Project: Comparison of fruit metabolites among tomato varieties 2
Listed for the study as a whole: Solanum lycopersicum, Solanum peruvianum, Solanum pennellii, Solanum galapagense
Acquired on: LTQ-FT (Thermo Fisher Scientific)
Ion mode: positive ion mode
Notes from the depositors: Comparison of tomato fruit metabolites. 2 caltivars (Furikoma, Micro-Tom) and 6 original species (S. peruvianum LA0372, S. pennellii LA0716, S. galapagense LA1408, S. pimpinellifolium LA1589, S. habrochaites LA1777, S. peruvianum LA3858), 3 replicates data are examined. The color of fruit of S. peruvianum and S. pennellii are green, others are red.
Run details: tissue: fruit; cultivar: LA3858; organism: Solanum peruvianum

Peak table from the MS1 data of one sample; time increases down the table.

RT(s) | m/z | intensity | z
2275 | 818.915 | 1.1e4 | -
2277 | 198.185 | 9.4e3 | -
2278 | 142.098 | 2.6e4 | -
2280 | 1172.778 | 2.8e4 | 1
2280 | 299.149 | 2.3e4 | -
2280 | 1024.457 | 8.2e3 | -
2282 | 867.374 | 4.3e4 | 1
2282 | 415.217 | 2.4e4 | -
2282 | 502.281 | 1.9e4 | -
2282 | 358.368 | 1.9e4 | -
2282 | 446.254 | 1.7e4 | -
2282 | 453.169 | 1.3e4 | -
2284 | 649.386 | 2.4e4 | -
2284 | 416.210 | 1.5e4 | -
2284 | 460.270 | 1.3e4 | -
2284 | 432.244 | 7.2e3 | -
2285 | 810.899 | 2.3e4 | -
2285 | 792.222 | 1.2e4 | -
2285 | 1023.456 | 9.6e3 | -
2285 | 790.224 | 8.9e3 | -
2287 | 224.186 | 9.0e3 | -
2287 | 235.176 | 6.4e3 | -
2290 | 811.402 | 9.9e3 | -
2290 | 469.348 | 9.7e3 | -
2292 | 810.382 | 1.3e4 | 2
2292 | 1124.642 | 6.6e3 | -
2292 | 1119.545 | 5.3e3 | -
2294 | 377.042 | 7.4e4 | -
2294 | 235.183 | 3.8e4 | -
2294 | 810.435 | 7.7e3 | -
2297 | 300.290 | 2.7e4 | -
2297 | 1102.668 | 7.1e3 | -
2299 | 309.998 | 2.0e4 | -
2299 | 609.241 | 8.5e3 | -
2301 | 318.207 | 6.0e4 | -
2301 | 1102.699 | 3.5e4 | -
2301 | 240.120 | 1.7e4 | -
2301 | 1366.847 | 1.1e4 | -
2301 | 812.422 | 8.8e3 | -
2303 | 609.291 | 4.1e4 | -
2303 | 249.206 | 4.1e4 | -
2303 | 266.233 | 3.7e4 | -
2303 | 535.342 | 2.4e4 | -
2303 | 783.573 | 1.2e4 | -
2303 | 1139.610 | 6.5e3 | -
2304 | 337.180 | 1.5e4 | -
2306 | 235.182 | 3.9e4 | -
2306 | 759.557 | 3.1e4 | -
2306 | 609.299 | 1.7e4 | -
2308 | 379.039 | 7.8e4 | -
2308 | 236.184 | 7.4e4 | -
2308 | 381.036 | 2.9e4 | -
2308 | 142.098 | 2.7e4 | -
2308 | 1103.703 | 2.1e4 | -
2309 | 1118.726 | 4.2e4 | 1
2309 | 266.233 | 3.6e4 | -
2311 | 308.001 | 2.0e4 | -
2311 | 1123.639 | 1.1e4 | -
2311 | 1118.685 | 9.1e3 | -
2313 | 607.265 | 1.8e4 | -
2313 | 810.885 | 1.1e4 | -
2313 | 760.560 | 1.0e4 | -
2316 | 345.282 | 9.2e3 | -
2316 | 812.421 | 7.9e3 | -
2318 | 198.185 | 1.0e4 | -
2318 | 540.621 | 9.3e3 | -
2318 | 744.553 | 6.8e3 | -
2322 | 378.039 | 3.5e4 | -
2323 | 759.602 | 5.5e3 | -
2325 | 524.363 | 4.8e3 | -
2326 | 811.401 | 1.3e4 | -
2326 | 1118.685 | 1.0e4 | -
2326 | 380.042 | 9.1e3 | -
2326 | 343.267 | 6.5e3 | -
2326 | 760.595 | 5.5e3 | -
2326 | 235.171 | 3.9e3 | -
2328 | 142.098 | 2.5e4 | -
2328 | 308.001 | 1.9e4 | -
2328 | 1128.614 | 1.4e4 | -
2328 | 143.118 | 1.0e4 | -
2328 | 377.046 | 5.5e3 | -
2329 | 524.372 | 1.9e4 | -
2329 | 382.030 | 1.5e4 | -
2329 | 207.159 | 8.3e3 | -
2332 | 610.213 | 7.3e3 | -
2334 | 379.039 | 7.6e4 | -
2334 | 378.020 | 4.3e3 | -
2335 | 758.585 | 3.1e4 | -
2335 | 142.097 | 2.3e4 | -
2337 | 1495.776 | 1.2e4 | -
2337 | 1119.690 | 6.1e3 | -
2337 | 266.230 | 5.4e3 | -
2339 | 810.382 | 1.4e4 | -
2339 | 784.587 | 7.3e3 | -
2341 | 376.024 | 4.5e3 | -
2342 | 236.184 | 7.5e4 | -
2342 | 381.036 | 3.0e4 | -
2342 | 540.939 | 1.6e4 | -
2342 | 541.616 | 1.4e4 | -
2342 | 810.936 | 1.1e4 | -
2342 | 760.560 | 8.0e3 | -
2342 | 759.602 | 7.5e3 | -
2344 | 377.042 | 8.0e4 | -
2344 | 1101.622 | 4.8e3 | -
2346 | 810.899 | 2.3e4 | -
2346 | 1141.660 | 1.1e4 | -
2346 | 380.042 | 6.2e3 | -
2346 | 609.242 | 6.0e3 | -
2348 | 718.540 | 1.9e4 | -
2348 | 761.580 | 1.2e4 | -
2349 | 309.998 | 1.6e4 | -
2349 | 756.571 | 7.1e3 | -
2351 | 482.325 | 1.5e4 | -
2351 | 810.883 | 1.4e4 | -
2353 | 142.098 | 2.0e4 | -
2353 | 309.206 | 1.2e4 | -
2353 | 1120.734 | 1.0e4 | -
2353 | 541.275 | 1.0e4 | -
2353 | 224.186 | 1.0e4 | -
2353 | 1140.617 | 5.0e3 | -
2353 | 376.158 | 4.5e3 | -
2355 | 378.041 | 3.1e4 | -
2355 | 539.619 | 1.0e4 | -
2355 | 378.045 | 9.4e3 | -
2356 | 433.259 | 2.3e4 | -
2356 | 470.357 | 1.5e4 | -
2358 | 811.401 | 8.8e3 | -
2358 | 1124.644 | 8.4e3 | -
2360 | 541.615 | 1.2e4 | -
2360 | 327.272 | 7.6e3 | -
2364 | 293.211 | 1.4e4 | -
2364 | 143.060 | 6.2e3 | -
2365 | 377.042 | 7.8e4 | -
2365 | 540.622 | 7.3e3 | -
2367 | 758.585 | 3.4e4 | -
2367 | 1118.686 | 9.4e3 | -
2369 | 610.296 | 1.3e4 | -
2369 | 611.276 | 6.8e3 | -
2369 | 758.507 | 6.3e3 | -
2371 | 756.538 | 2.4e4 | -
2372 | 308.001 | 2.1e4 | -
2372 | 540.604 | 2.1e4 | -
2374 | 541.616 | 1.2e4 | -
2374 | 380.044 | 5.1e3 | -
2375 | 309.998 | 1.9e4 | -
2375 | 759.589 | 1.3e4 | -
2375 | 756.523 | 1.2e4 | -
2375 | 469.347 | 1.0e4 | -
2375 | 1367.849 | 7.4e3 | -
2377 | 1128.618 | 1.0e4 | -
2378 | 338.342 | 3.0e4 | -
2378 | 142.098 | 2.0e4 | -
2378 | 811.903 | 7.8e3 | -
2380 | 433.259 | 2.1e4 | -
2380 | 277.216 | 1.5e4 | -
2380 | 819.415 | 7.1e3 | -
2380 | 610.212 | 6.9e3 | -
2383 | 379.039 | 7.6e4 | -
2383 | 522.283 | 1.1e4 | -
2385 | 541.282 | 3.5e4 | -
2385 | 756.572 | 8.5e3 | -
2386 | 609.240 | 6.3e3 | -
2388 | 381.036 | 2.5e4 | -
2388 | 271.188 | 1.1e4 | -
2389 | 541.617 | 1.3e4 | -
2389 | 1101.662 | 1.2e4 | -
2391 | 760.578 | 6.1e4 | -
2393 | 810.884 | 1.4e4 | -
2393 | 143.060 | 8.5e3 | -
2394 | 381.036 | 2.6e4 | -
2394 | 142.098 | 1.8e4 | -
2394 | 380.037 | 1.2e4 | -
2394 | 327.272 | 9.5e3 | -
2394 | 235.176 | 9.1e3 | -
2394 | 311.995 | 8.7e3 | -
2394 | 376.050 | 5.6e3 | -
2396 | 143.118 | 1.1e4 | -
2396 | 611.277 | 8.5e3 | -
2398 | 454.287 | 4.5e4 | -
2398 | 345.282 | 9.9e3 | -
2398 | 540.956 | 8.4e3 | -
2399 | 810.382 | 1.4e4 | -
2401 | 609.291 | 3.0e4 | 1
2401 | 142.097 | 1.6e4 | -
2401 | 758.598 | 1.2e4 | 1
2401 | 1120.731 | 1.2e4 | -
2401 | 239.212 | 1.1e4 | -
2401 | 236.187 | 6.2e3 | -
2402 | 308.001 | 2.0e4 | -
2402 | 540.939 | 1.5e4 | -
2402 | 760.561 | 9.6e3 | -
2402 | 540.621 | 8.8e3 | -
2404 | 236.184 | 8.0e4 | -
2404 | 338.342 | 6.7e4 | 1
2404 | 309.998 | 2.2e4 | -
2406 | 757.560 | 8.0e4 | -
2406 | 470.358 | 1.4e4 | -
2407 | 142.098 | 2.0e4 | -
2407 | 756.524 | 1.3e4 | -
2407 | 236.178 | 1.1e4 | -
2407 | 198.185 | 9.1e3 | -
2409 | 783.554 | 4.9e3 | -
2411 | 609.310 | 6.5e3 | -
2412 | 266.233 | 3.4e4 | -
2414 | 758.553 | 7.2e4 | 1
2414 | 709.482 | 1.7e4 | -
2414 | 382.030 | 1.5e4 | -
2415 | 540.621 | 8.5e3 | -
2415 | 756.572 | 7.6e3 | -
2415 | 808.586 | 6.6e3 | -
2417 | 758.585 | 3.5e4 | -
2418 | 249.206 | 2.8e4 | -
2418 | 311.222 | 2.7e4 | -
2418 | 312.363 | 1.8e4 | -
2418 | 1253.534 | 1.0e4 | -
2422 | 379.039 | 8.0e4 | 1
2422 | 239.212 | 9.1e3 | -
2422 | 546.279 | 8.2e3 | -
2423 | 541.282 | 3.9e4 | -
2425 | 142.098 | 1.6e4 | -
2427 | 377.042 | 7.9e4 | -
2428 | 381.036 | 2.4e4 | -
2430 | 382.029 | 1.1e4 | -
2430 | 1118.686 | 9.6e3 | -
2431 | 339.345 | 4.0e4 | -
2431 | 198.185 | 7.6e3 | -
2431 | 1102.665 | 7.1e3 | -
2433 | 308.001 | 1.6e4 | -
2433 | 759.590 | 1.4e4 | -
2433 | 810.886 | 1.1e4 | -
2435 | 540.604 | 1.9e4 | -
2435 | 236.178 | 5.8e3 | -
2436 | 1124.644 | 8.2e3 | -
2438 | 309.998 | 1.8e4 | -
2439 | 812.422 | 1.2e4 | -
2439 | 760.560 | 9.2e3 | -
2439 | 377.034 | 4.0e3 | -
2441 | 249.206 | 2.5e4 | -
2441 | 339.340 | 7.2e3 | -
2441 | 810.449 | 6.0e3 | -
2443 | 1120.733 | 1.0e4 | -
2443 | 1101.659 | 8.4e3 | -
2446 | 379.039 | 7.1e4 | -
2446 | 810.435 | 1.0e4 | -
2446 | 266.229 | 7.1e3 | -
2447 | 308.001 | 1.9e4 | -
2447 | 382.030 | 1.7e4 | -
2447 | 609.242 | 8.5e3 | -
2449 | 1115.505 | 3.0e4 | 1
2449 | 507.221 | 2.0e4 | -
2449 | 808.587 | 1.2e4 | -
2449 | 756.572 | 7.6e3 | -
2450 | 327.272 | 9.2e3 | -
2450 | 529.211 | 8.2e3 | -
2450 | 378.020 | 5.1e3 | -
2452 | 818.916 | 1.2e4 | -
2453 | 378.048 | 8.1e3 | -
2455 | 142.098 | 1.8e4 | -
2455 | 1495.781 | 1.4e4 | -
2457 | 541.282 | 3.9e4 | -
2457 | 381.036 | 2.5e4 | -
2457 | 309.998 | 2.0e4 | -
2457 | 811.386 | 7.2e3 | -
2457 | 758.510 | 5.6e3 | -
2458 | 758.586 | 2.8e4 | -
2460 | 810.899 | 2.2e4 | -
2461 | 757.542 | 1.2e4 | -
2461 | 636.424 | 8.1e3 | -
2461 | 810.936 | 7.8e3 | -
2461 | 610.298 | 7.2e3 | -
2461 | 756.587 | 6.6e3 | -
2461 | 188.017 | 6.5e3 | -
2463 | 730.539 | 7.2e3 | -
2463 | 235.185 | 6.6e3 | -
2464 | 236.184 | 7.8e4 | -
2464 | 308.001 | 1.7e4 | -
2464 | 811.402 | 1.0e4 | -
2464 | 143.118 | 8.9e3 | -
2466 | 328.248 | 2.1e4 | -
2468 | 311.222 | 5.9e4 | -
2468 | 249.206 | 2.3e4 | -
2468 | 540.931 | 6.8e3 | -
2469 | 919.497 | 2.5e4 | -
2471 | 266.233 | 2.7e4 | -
2471 | 756.572 | 7.2e3 | -
2472 | 1124.645 | 7.8e3 | -
2474 | 249.206 | 2.3e4 | -
2474 | 760.561 | 9.3e3 | -
2474 | 540.958 | 5.9e3 | -
2475 | 236.184 | 7.6e4 | -
2479 | 142.098 | 1.2e4 | -
2481 | 810.381 | 1.2e4 | -
2481 | 1101.663 | 7.9e3 | -
2482 | 541.616 | 1.2e4 | -
2482 | 759.601 | 6.4e3 | -
2484 | 293.211 | 7.8e4 | 1
2484 | 810.397 | 2.4e4 | -
2484 | 308.001 | 2.1e4 | -
2484 | 697.483 | 2.0e4 | -
2484 | 818.416 | 1.5e4 | -
2486 | 381.036 | 2.5e4 | -
2486 | 1123.641 | 1.3e4 | -
2486 | 541.273 | 1.3e4 | -
2486 | 380.037 | 7.5e3 | -
2489 | 309.998 | 1.8e4 | -
2489 | 142.098 | 1.5e4 | -
2489 | 378.118 | 5.2e3 | -
2491 | 284.201 | 3.5e4 | -
2491 | 266.191 | 2.6e4 | -
2491 | 225.164 | 2.0e4 | -
2491 | 382.030 | 1.7e4 | -
2491 | 810.884 | 1.3e4 | -
2491 | 1118.687 | 8.1e3 | -
2492 | 376.023 | 7.2e3 | -
2494 | 1141.662 | 1.5e4 | -
2494 | 726.360 | 1.2e4 | -
2494 | 469.346 | 9.3e3 | -
2496 | 818.917 | 1.5e4 | -
2498 | 540.621 | 9.3e3 | -
2499 | 376.042 | 3.7e4 | -
2499 | 345.282 | 8.4e3 | -
2499 | 783.543 | 8.3e3 | -
2501 | 381.036 | 2.4e4 | -
2501 | 308.001 | 2.2e4 | -
2501 | 309.998 | 1.9e4 | -
2501 | 540.604 | 1.7e4 | 3
2501 | 441.373 | 1.3e4 | -
2501 | 761.581 | 1.2e4 | -
2501 | 1101.659 | 7.2e3 | -
2503 | 808.590 | 1.2e4 | -
2506 | 308.001 | 2.1e4 | -
2506 | 235.173 | 5.3e3 | -
2508 | 1495.767 | 1.1e4 | -
2509 | 339.346 | 7.1e4 | -
2509 | 534.358 | 1.1e4 | -
2509 | 611.276 | 8.2e3 | -
2511 | 811.402 | 1.1e4 | -
2516 | 382.030 | 1.5e4 | -
2518 | 381.036 | 2.7e4 | -
2518 | 308.001 | 2.0e4 | -
2518 | 279.232 | 1.3e4 | -
2521 | 1103.705 | 1.4e4 | -
2521 | 239.212 | 1.0e4 | -
2521 | 812.422 | 9.8e3 | -
2521 | 698.485 | 9.3e3 | -
2521 | 1102.663 | 8.2e3 | -
2524 | 810.883 | 1.2e4 | -
2524 | 541.275 | 9.0e3 | -
2524 | 237.188 | 8.7e3 | -
2526 | 551.426 | 1.3e4 | -
2526 | 760.560 | 8.2e3 | -
2528 | 379.039 | 7.6e4 | -
2528 | 744.557 | 1.7e4 | -
2528 | 382.030 | 1.7e4 | -
2531 | 266.233 | 2.9e4 | -
2533 | 758.587 | 2.7e4 | -
2533 | 756.585 | 5.4e3 | -
2534 | 469.347 | 9.8e3 | -
2536 | 311.222 | 4.3e4 | -
2536 | 782.587 | 2.8e4 | -
2537 | 266.233 | 2.3e4 | -
2537 | 919.499 | 1.7e4 | 1
2537 | 745.559 | 6.9e3 | -
2539 | 876.610 | 3.3e4 | 1
2539 | 378.040 | 3.2e4 | -
2539 | 142.098 | 1.1e4 | -
2539 | 810.881 | 7.2e3 | -
2541 | 380.039 | 8.1e3 | -
2542 | 726.362 | 7.5e3 | -
2544 | 249.206 | 2.5e4 | -
2546 | 1123.638 | 8.2e3 | -
2547 | 551.428 | 1.0e4 | -
2549 | 376.043 | 2.9e4 | -
2549 | 1390.859 | 1.0e4 | -
2551 | 541.617 | 1.2e4 | -
2551 | 327.272 | 8.9e3 | -
2552 | 1103.713 | 1.1e4 | -
2554 | 609.297 | 2.8e4 | -
2554 | 609.307 | 1.0e4 | -
2554 | 376.023 | 6.6e3 | -
2554 | 810.946 | 5.3e3 | -
2555 | 236.184 | 7.1e4 | -
2555 | 1101.659 | 7.0e3 | -
2555 | 758.615 | 6.5e3 | -
2557 | 338.343 | 7.3e4 | -
2557 | 758.587 | 2.1e4 | -
2559 | 782.588 | 5.0e4 | -
2559 | 759.540 | 1.0e4 | -
2559 | 378.020 | 4.8e3 | -
2562 | 540.939 | 1.2e4 | -
2562 | 339.346 | 1.1e4 | -
2565 | 249.206 | 2.1e4 | -
2567 | 760.560 | 9.7e3 | -
2568 | 379.040 | 7.4e4 | -
2568 | 470.359 | 8.8e3 | -
2568 | 376.050 | 5.4e3 | -
2570 | 309.999 | 1.9e4 | -
2571 | 236.184 | 7.9e4 | -
2571 | 697.486 | 1.7e4 | -
2571 | 311.996 | 8.4e3 | -
